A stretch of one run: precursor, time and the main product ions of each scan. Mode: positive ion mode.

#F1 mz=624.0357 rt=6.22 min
pic 393.9709 intensité 0.03
pic 475.9926 intensité 0.03
pic 477.9890 intensité 0.06
pic 540.0060 intensité 0.14
pic 558.0177 intensité 0.06
pic 622.0305 intensité 1.00
pic 624.0345 intensité 0.03

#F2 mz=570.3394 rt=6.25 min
pic 98.9900 intensité 0.09
pic 107.0872 intensité 0.07
pic 136.9228 intensité 0.14
pic 144.0771 intensité 0.08
pic 173.1566 intensité 0.08
pic 176.8953 intensité 0.07
pic 184.0743 intensité 1.00
pic 231.9183 intensité 0.08
pic 239.0892 intensité 0.10
pic 275.0742 intensité 0.08
pic 278.0529 intensité 0.07
pic 311.2591 intensité 0.08
pic 312.1177 intensité 0.10
pic 328.7953 intensité 0.08
pic 350.1855 intensité 0.10
pic 414.3841 intensité 0.10
pic 443.9575 intensité 0.08
pic 480.8922 intensité 0.07

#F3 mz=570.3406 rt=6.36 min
pic 104.1090 intensité 0.19
pic 112.9943 intensité 0.04
pic 125.0002 intensité 0.11
pic 184.0729 intensité 1.00
pic 185.0760 intensité 0.09
pic 210.0854 intensité 0.03
pic 222.0890 intensité 0.08
pic 226.0807 intensité 0.03
pic 238.0837 intensité 0.05
pic 256.0922 intensité 0.15
pic 282.1112 intensité 0.05
pic 299.1121 intensité 0.10
pic 312.1194 intensité 0.19
pic 313.1261 intensité 0.04
pic 331.1017 intensité 0.04
pic 354.1642 intensité 0.04
pic 368.1886 intensité 0.05
pic 412.2128 intensité 0.06

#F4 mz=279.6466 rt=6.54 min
pic 104.1064 intensité 0.26
pic 112.9917 intensité 0.25
pic 118.9213 intensité 0.16
pic 124.9995 intensité 0.20
pic 131.0014 intensité 0.13
pic 135.9243 intensité 0.14
pic 136.9312 intensité 0.47
pic 139.0300 intensité 0.12
pic 150.0368 intensité 0.11
pic 154.9418 intensité 0.19
pic 162.9461 intensité 0.48
pic 180.9577 intensité 0.32
pic 184.0730 intensité 1.00
pic 192.9570 intensité 0.12
pic 198.9679 intensité 0.23
pic 210.9702 intensité 0.16
pic 226.0123 intensité 0.15
pic 240.1027 intensité 0.11

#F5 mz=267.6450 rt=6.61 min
pic 98.9849 intensité 0.27
pic 104.1081 intensité 0.34
pic 112.9901 intensité 0.42
pic 118.9194 intensité 0.53
pic 125.0004 intensité 0.81
pic 136.9326 intensité 0.52
pic 154.9414 intensité 0.20
pic 162.9467 intensité 0.45
pic 166.0643 intensité 0.21
pic 172.9485 intensité 0.22
pic 180.9572 intensité 0.36
pic 181.0273 intensité 0.17
pic 184.0716 intensité 1.00
pic 185.0771 intensité 0.16
pic 198.9661 intensité 0.19
pic 210.9650 intensité 0.19
pic 216.9766 intensité 0.21
pic 240.1008 intensité 0.25

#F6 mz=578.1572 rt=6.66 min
pic 104.1119 intensité 0.33
pic 184.0742 intensité 1.00
pic 206.9317 intensité 0.33
pic 240.0344 intensité 0.40
pic 240.0954 intensité 0.67
pic 255.1199 intensité 0.46
pic 295.1944 intensité 0.36
pic 297.1767 intensité 0.34
pic 313.2089 intensité 0.42
pic 313.2722 intensité 0.45
pic 314.2786 intensité 0.41
pic 412.1419 intensité 0.33
pic 433.7715 intensité 0.34
pic 451.3634 intensité 0.38
pic 462.0855 intensité 0.43
pic 478.2594 intensité 0.92
pic 479.3258 intensité 0.43
pic 578.1658 intensité 0.55

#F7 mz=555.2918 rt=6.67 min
pic 104.1065 intensité 0.21
pic 138.9371 intensité 0.14
pic 155.0087 intensité 1.00
pic 184.0697 intensité 0.55
pic 192.9312 intensité 0.14
pic 213.9528 intensité 0.14
pic 218.9066 intensité 0.14
pic 238.0827 intensité 0.20
pic 239.2386 intensité 0.15
pic 259.0736 intensité 0.13
pic 264.8328 intensité 0.14
pic 313.2755 intensité 0.47
pic 348.7971 intensité 0.13
pic 387.0305 intensité 0.15
pic 393.2292 intensité 0.13
pic 428.3297 intensité 0.13
pic 449.1935 intensité 0.19
pic 496.3541 intensité 0.14

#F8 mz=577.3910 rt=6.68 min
pic 104.1083 intensité 0.04
pic 133.0681 intensité 0.04
pic 158.0999 intensité 0.04
pic 184.0755 intensité 0.08
pic 198.9007 intensité 0.05
pic 313.2058 intensité 0.06
pic 313.2709 intensité 0.06
pic 314.2762 intensité 0.14
pic 315.2798 intensité 0.04
pic 331.2102 intensité 0.05
pic 388.1037 intensité 0.04
pic 393.1819 intensité 0.04
pic 405.9434 intensité 0.04
pic 411.0518 intensité 0.04
pic 444.0321 intensité 0.04
pic 445.7112 intensité 0.04
pic 506.2154 intensité 0.04
pic 577.3890 intensité 1.00

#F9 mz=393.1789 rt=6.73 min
pic 98.9780 intensité 0.12
pic 104.1095 intensité 0.13
pic 139.9998 intensité 0.12
pic 149.0245 intensité 0.14
pic 183.0031 intensité 0.15
pic 186.0878 intensité 0.15
pic 249.1130 intensité 0.15
pic 281.1874 intensité 0.17
pic 305.9028 intensité 0.16
pic 310.0295 intensité 0.15
pic 321.8348 intensité 0.16
pic 328.0050 intensité 0.14
pic 333.0851 intensité 0.14
pic 338.0066 intensité 0.23
pic 374.9651 intensité 0.14
pic 390.3614 intensité 0.15
pic 391.3667 intensité 0.15
pic 393.1811 intensité 1.00

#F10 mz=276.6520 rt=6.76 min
pic 104.1075 intensité 0.41
pic 112.9915 intensité 0.34
pic 118.9196 intensité 0.21
pic 125.0012 intensité 0.24
pic 135.9240 intensité 0.14
pic 136.9326 intensité 0.40
pic 154.9416 intensité 0.20
pic 158.0417 intensité 0.11
pic 162.9474 intensité 0.44
pic 166.0618 intensité 0.12
pic 172.9525 intensité 0.21
pic 180.9569 intensité 0.41
pic 184.0745 intensité 1.00
pic 185.0760 intensité 0.25
pic 196.9307 intensité 0.15
pic 198.9671 intensité 0.18
pic 210.9679 intensité 0.18
pic 228.9781 intensité 0.12

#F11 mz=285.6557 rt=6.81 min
pic 98.9822 intensité 0.13
pic 104.1100 intensité 0.15
pic 112.9919 intensité 0.20
pic 118.9204 intensité 0.19
pic 124.9986 intensité 0.14
pic 130.9997 intensité 0.11
pic 136.9314 intensité 0.36
pic 151.9165 intensité 0.12
pic 154.9413 intensité 0.26
pic 162.9472 intensité 0.39
pic 184.0736 intensité 1.00
pic 192.9572 intensité 0.15
pic 198.9685 intensité 0.18
pic 208.0019 intensité 0.13
pic 210.9680 intensité 0.25
pic 228.9732 intensité 0.14
pic 240.0284 intensité 0.12
pic 254.9986 intensité 0.17

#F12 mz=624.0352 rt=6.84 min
pic 393.9702 intensité 0.03
pic 477.9911 intensité 0.05
pic 540.0058 intensité 0.13
pic 558.0168 intensité 0.04
pic 622.0308 intensité 1.00

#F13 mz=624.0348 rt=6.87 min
pic 393.9692 intensité 0.04
pic 475.9948 intensité 0.04
pic 477.9886 intensité 0.06
pic 540.0063 intensité 0.14
pic 558.0173 intensité 0.05
pic 622.0302 intensité 1.00
pic 624.0347 intensité 0.03

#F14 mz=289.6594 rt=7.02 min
pic 104.1065 intensité 0.34
pic 112.9912 intensité 0.27
pic 118.9197 intensité 0.56
pic 124.0864 intensité 0.25
pic 124.9996 intensité 0.56
pic 136.9291 intensité 0.33
pic 162.9456 intensité 0.26
pic 184.0732 intensité 1.00
pic 188.9288 intensité 0.36
pic 192.9564 intensité 0.36
pic 214.9420 intensité 0.45
pic 216.9770 intensité 0.27
pic 228.9780 intensité 0.32
pic 237.9920 intensité 0.52
pic 240.1010 intensité 0.35
pic 256.0076 intensité 0.45
pic 256.0216 intensité 0.30
pic 272.9894 intensité 0.30

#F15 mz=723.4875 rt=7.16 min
pic 136.9343 intensité 0.06
pic 155.9851 intensité 0.06
pic 168.1079 intensité 0.06
pic 184.0738 intensité 0.19
pic 311.1218 intensité 0.06
pic 393.9047 intensité 0.06
pic 420.8134 intensité 0.06
pic 443.9319 intensité 0.06
pic 451.2665 intensité 0.06
pic 476.3810 intensité 0.06
pic 521.7085 intensité 0.06
pic 523.0094 intensité 0.06
pic 621.6348 intensité 0.08
pic 622.0303 intensité 0.07
pic 624.6653 intensité 0.07
pic 641.1775 intensité 0.06
pic 651.8090 intensité 0.06
pic 723.4839 intensité 1.00

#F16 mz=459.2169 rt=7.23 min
pic 117.9580 intensité 0.54
pic 118.9133 intensité 0.54
pic 146.0806 intensité 0.54
pic 159.0169 intensité 0.58
pic 184.0763 intensité 0.53
pic 192.9615 intensité 0.56
pic 226.0752 intensité 0.51
pic 281.9751 intensité 0.74
pic 286.8147 intensité 0.53
pic 292.3072 intensité 1.00
pic 298.9597 intensité 0.58
pic 299.8447 intensité 0.56
pic 329.0073 intensité 0.55
pic 343.1590 intensité 0.55
pic 364.1568 intensité 0.72
pic 378.0036 intensité 0.59
pic 378.3984 intensité 0.65
pic 429.9207 intensité 0.56

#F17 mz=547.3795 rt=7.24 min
pic 88.0418 intensité 0.06
pic 161.9624 intensité 0.09
pic 179.9732 intensité 0.05
pic 184.0727 intensité 0.18
pic 212.9901 intensité 0.06
pic 250.8937 intensité 0.06
pic 292.9307 intensité 0.05
pic 365.3055 intensité 0.11
pic 378.2978 intensité 0.06
pic 441.2022 intensité 0.11
pic 459.2172 intensité 0.13
pic 477.2245 intensité 0.07
pic 485.2543 intensité 0.06
pic 486.2641 intensité 0.06
pic 502.2558 intensité 0.11
pic 504.2639 intensité 0.07
pic 544.3434 intensité 0.06
pic 547.3796 intensité 1.00

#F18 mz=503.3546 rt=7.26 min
pic 104.1078 intensité 0.04
pic 105.1109 intensité 0.07
pic 125.0014 intensité 0.04
pic 133.0589 intensité 0.03
pic 184.0704 intensité 0.11
pic 253.0390 intensité 0.03
pic 261.0443 intensité 0.04
pic 265.0273 intensité 0.03
pic 311.3850 intensité 0.03
pic 313.0976 intensité 0.04
pic 333.9100 intensité 0.03
pic 350.6506 intensité 0.04
pic 361.0279 intensité 0.03
pic 365.3072 intensité 0.07
pic 366.3087 intensité 0.03
pic 383.9629 intensité 0.03
pic 465.9955 intensité 0.03
pic 503.3531 intensité 1.00

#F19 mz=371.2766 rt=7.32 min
pic 124.0868 intensité 0.06
pic 162.9541 intensité 0.07
pic 163.1526 intensité 0.06
pic 184.0739 intensité 0.06
pic 197.9845 intensité 0.06
pic 229.9187 intensité 0.06
pic 232.9380 intensité 0.06
pic 247.9315 intensité 0.09
pic 261.9203 intensité 0.05
pic 285.9518 intensité 0.06
pic 290.9765 intensité 0.09
pic 319.9924 intensité 0.09
pic 330.0093 intensité 0.08
pic 330.8269 intensité 0.06
pic 333.9436 intensité 0.08
pic 337.0202 intensité 0.05
pic 341.0254 intensité 0.06
pic 371.2771 intensité 1.00

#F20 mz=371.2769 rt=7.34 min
pic 124.0838 intensité 0.11
pic 154.9456 intensité 0.08
pic 175.1473 intensité 0.09
pic 177.1230 intensité 0.07
pic 244.9406 intensité 0.08
pic 252.9254 intensité 0.09
pic 270.9866 intensité 0.09
pic 271.9901 intensité 0.07
pic 297.9869 intensité 0.08
pic 308.9873 intensité 0.09
pic 310.0087 intensité 0.10
pic 310.0419 intensité 0.08
pic 330.9713 intensité 0.08
pic 335.9662 intensité 0.09
pic 348.8944 intensité 0.08
pic 350.2339 intensité 0.08
pic 355.9509 intensité 0.11
pic 371.2764 intensité 1.00

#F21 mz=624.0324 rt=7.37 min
pic 393.9695 intensité 0.03
pic 455.9860 intensité 0.03
pic 475.9915 intensité 0.04
pic 477.9880 intensité 0.05
pic 540.0063 intensité 0.13
pic 558.0150 intensité 0.04
pic 622.0295 intensité 1.00

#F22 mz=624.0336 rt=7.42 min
pic 393.9705 intensité 0.03
pic 475.9922 intensité 0.04
pic 477.9897 intensité 0.07
pic 540.0074 intensité 0.13
pic 558.0162 intensité 0.07
pic 622.0302 intensité 1.00
pic 624.0318 intensité 0.03

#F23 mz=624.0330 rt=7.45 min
pic 393.9698 intensité 0.03
pic 455.9853 intensité 0.04
pic 477.9895 intensité 0.06
pic 540.0051 intensité 0.16
pic 558.0155 intensité 0.05
pic 622.0292 intensité 1.00

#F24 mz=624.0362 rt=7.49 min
pic 393.9685 intensité 0.03
pic 413.9778 intensité 0.03
pic 455.9875 intensité 0.04
pic 475.9940 intensité 0.04
pic 477.9894 intensité 0.04
pic 540.0063 intensité 0.17
pic 558.0159 intensité 0.05
pic 622.0301 intensité 1.00
pic 624.0353 intensité 0.03

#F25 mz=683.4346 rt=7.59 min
pic 104.1120 intensité 0.04
pic 214.1111 intensité 0.04
pic 220.9463 intensité 0.03
pic 258.1085 intensité 0.03
pic 270.1953 intensité 0.03
pic 335.0042 intensité 0.04
pic 373.0194 intensité 0.03
pic 378.2884 intensité 0.04
pic 445.8690 intensité 0.03
pic 477.2194 intensité 0.06
pic 477.2492 intensité 0.06
pic 487.2845 intensité 0.04
pic 507.3823 intensité 0.03
pic 510.7697 intensité 0.08
pic 546.3512 intensité 0.05
pic 638.9799 intensité 0.05
pic 639.2866 intensité 0.07
pic 683.4357 intensité 1.00

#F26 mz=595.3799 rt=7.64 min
pic 127.0358 intensité 0.02
pic 130.0276 intensité 0.01
pic 139.0733 intensité 0.02
pic 149.0299 intensité 0.02
pic 180.9463 intensité 0.02
pic 184.0726 intensité 0.02
pic 192.9504 intensité 0.01
pic 200.9688 intensité 0.01
pic 215.0952 intensité 0.02
pic 339.0863 intensité 0.02
pic 346.0776 intensité 0.02
pic 460.2131 intensité 0.02
pic 477.2266 intensité 0.02
pic 497.8223 intensité 0.02
pic 506.3561 intensité 0.02
pic 540.0118 intensité 0.02
pic 557.3107 intensité 0.01
pic 595.3785 intensité 1.00

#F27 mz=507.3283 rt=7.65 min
pic 127.0359 intensité 0.02
pic 141.0543 intensité 0.02
pic 145.0172 intensité 0.02
pic 184.0693 intensité 0.02
pic 190.0479 intensité 0.02
pic 246.0972 intensité 0.02
pic 259.1162 intensité 0.02
pic 260.8899 intensité 0.02
pic 278.8295 intensité 0.02
pic 287.1454 intensité 0.02
pic 305.6834 intensité 0.02
pic 381.1873 intensité 0.03
pic 382.1968 intensité 0.02
pic 394.1059 intensité 0.02
pic 421.2220 intensité 0.04
pic 422.2322 intensité 0.02
pic 435.2329 intensité 0.02
pic 507.3276 intensité 1.00

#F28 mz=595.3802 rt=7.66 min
pic 104.1054 intensité 0.03
pic 112.9913 intensité 0.02
pic 136.9249 intensité 0.05
pic 167.0413 intensité 0.03
pic 171.0639 intensité 0.04
pic 210.9852 intensité 0.03
pic 228.9904 intensité 0.03
pic 289.0168 intensité 0.02
pic 290.8237 intensité 0.03
pic 291.1670 intensité 0.03
pic 304.1578 intensité 0.02
pic 324.8910 intensité 0.02
pic 359.2632 intensité 0.03
pic 375.0960 intensité 0.03
pic 489.4835 intensité 0.02
pic 509.2664 intensité 0.02
pic 519.0523 intensité 0.03
pic 595.3795 intensité 1.00

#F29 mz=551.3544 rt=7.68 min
pic 107.9639 intensité 0.02
pic 124.9448 intensité 0.02
pic 124.9995 intensité 0.04
pic 184.0727 intensité 0.38
pic 185.0751 intensité 0.04
pic 341.2954 intensité 0.03
pic 342.3071 intensité 0.02
pic 414.1556 intensité 0.02
pic 425.2125 intensité 0.02
pic 444.2563 intensité 0.03
pic 455.5495 intensité 0.02
pic 461.2667 intensité 0.02
pic 463.2473 intensité 0.03
pic 465.2412 intensité 0.03
pic 481.2507 intensité 0.03
pic 506.2931 intensité 0.03
pic 520.7709 intensité 0.02
pic 551.3530 intensité 1.00

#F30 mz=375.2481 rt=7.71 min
pic 124.9958 intensité 0.05
pic 127.0377 intensité 0.08
pic 160.9826 intensité 0.05
pic 161.9598 intensité 0.06
pic 199.1106 intensité 0.05
pic 210.8977 intensité 0.06
pic 235.9299 intensité 0.05
pic 237.9476 intensité 0.06
pic 249.1070 intensité 0.14
pic 263.0810 intensité 0.06
pic 269.8856 intensité 0.05
pic 292.9061 intensité 0.05
pic 295.1936 intensité 0.05
pic 318.9304 intensité 0.06
pic 329.9819 intensité 0.05
pic 342.4139 intensité 0.05
pic 359.2468 intensité 0.06
pic 375.2489 intensité 1.00

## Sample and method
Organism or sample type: Homo sapiens
Mass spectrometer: maXis
Material: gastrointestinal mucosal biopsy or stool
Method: organic extract, maXis
Dataset: Human dataset
Tags: Human, Gastrointestinal tract
Accession: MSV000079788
